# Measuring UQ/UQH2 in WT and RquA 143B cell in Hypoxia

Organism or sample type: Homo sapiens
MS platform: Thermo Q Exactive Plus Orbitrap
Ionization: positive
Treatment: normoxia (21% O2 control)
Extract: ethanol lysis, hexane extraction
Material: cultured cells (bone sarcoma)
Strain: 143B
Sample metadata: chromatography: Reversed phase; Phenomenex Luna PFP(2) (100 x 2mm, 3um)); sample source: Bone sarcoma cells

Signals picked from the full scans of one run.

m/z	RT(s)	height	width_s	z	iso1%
826.661	160	6.6e4	3	-	-
611.538	160	4.1e4	1	-	-
828.536	160	4.1e4	1	-	-
817.710	160	1.8e5	3	-	-
743.570	160	1.0e5	4	-	-
616.635	160	6.3e4	3	-	-
733.208	160	5.5e4	2	-	-
684.206	160	4.2e4	7	-	-
675.424	160	3.8e4	2	-	-
705.576	161	1.4e5	1	-	-
743.562	161	8.9e4	1	-	-
761.032	161	7.2e4	7	-	-
884.615	161	5.1e4	2	-	-
829.553	161	3.7e4	0	-	-
732.978	161	5.9e4	3	-	-
706.210	161	3.7e4	1	-	-
610.590	161	6.6e4	3	-	-
679.536	162	7.8e4	5	-	-
775.027	162	5.2e4	3	-	-
765.529	162	9.8e4	2	-	-
722.592	162	1.5e5	6	-	-
724.534	162	1.1e5	12	-	-
732.204	162	9.8e4	37	-	-
828.548	162	5.1e4	3	-	-
866.667	162	4.5e4	1	-	-
750.645	162	1.5e5	38	-	-
840.644	162	6.5e4	2	-	-
701.686	162	3.9e4	2	-	-
743.560	162	1.1e5	1	-	-
745.040	162	4.3e4	2	-	-
860.626	162	4.2e4	2	-	-
765.546	162	6.4e4	2	-	-
809.473	162	4.4e4	2	-	-
825.658	163	8.9e4	2	-	-
840.659	163	6.6e4	1	-	-
747.007	163	4.6e4	1	-	-
765.527	163	9.2e4	4	-	-
890.663	163	6.7e4	3	1	51
842.518	163	3.4e4	1	-	-
773.031	163	5.1e4	3	-	-
783.461	163	3.7e4	1	-	-
601.520	163	5.6e4	3	-	-
679.545	164	8.6e4	2	-	-
826.677	164	7.5e4	1	-	-
752.033	164	1.0e5	3	-	-
766.035	164	6.1e4	6	-	-
755.034	164	4.8e4	4	-	-
825.649	164	8.7e4	4	-	-
769.050	164	4.5e4	3	-	-
843.678	164	7.7e4	1	-	-
764.594	164	1.4e5	17	-	-
774.032	164	6.2e4	2	-	-
694.565	164	4.7e4	5	-	-
809.430	164	4.5e4	1	-	-
723.526	165	1.3e5	13	-	-
745.042	165	4.5e4	5	-	-
786.035	165	4.3e4	1	-	-
855.568	165	4.6e4	4	-	-
851.674	165	4.1e4	2	-	-
840.643	165	5.7e4	1	-	-
780.046	165	4.8e4	4	-	-
743.574	165	9.8e4	2	-	-
817.692	165	1.8e5	5	-	-
633.637	165	4.3e4	3	-	-
842.518	165	3.6e4	1	-	-
758.346	166	6.3e4	2	-	-
773.034	166	5.1e4	1	-	-
860.624	166	4.3e4	1	-	-
732.978	166	5.7e4	3	-	-
843.679	166	8.3e4	1	-	-
766.037	166	6.3e4	3	-	-
809.431	166	4.1e4	1	-	-
829.694	166	4.1e4	7	-	-
821.621	166	1.8e5	29	-	-
866.667	166	3.8e4	1	-	-
733.286	166	1.3e5	36	-	-
832.434	166	4.3e4	2	-	-
697.522	166	3.5e4	2	-	-
753.032	166	5.7e4	4	-	-
788.046	166	4.3e4	2	-	-
890.664	167	4.6e4	2	-	-
744.041	167	7.3e4	6	-	-
828.545	167	5.1e4	5	-	-
714.454	167	4.0e4	3	-	-
747.004	167	4.8e4	2	-	-
767.044	167	4.4e4	2	-	-
762.023	167	4.4e4	1	-	-
781.043	167	3.3e4	1	-	-
843.683	167	8.8e4	1	-	-
887.565	167	5.8e4	6	-	-
829.697	167	4.1e4	1	-	-
755.033	167	4.7e4	8	-	-
732.132	167	3.9e4	1	-	-
740.552	167	1.2e5	10	-	-
865.655	167	1.1e5	51	-	-
743.568	167	1.1e5	12	-	-
731.036	167	5.4e4	2	-	-
773.026	167	4.8e4	2	-	-
757.052	167	3.9e4	1	-	-
842.520	167	3.5e4	1	-	-
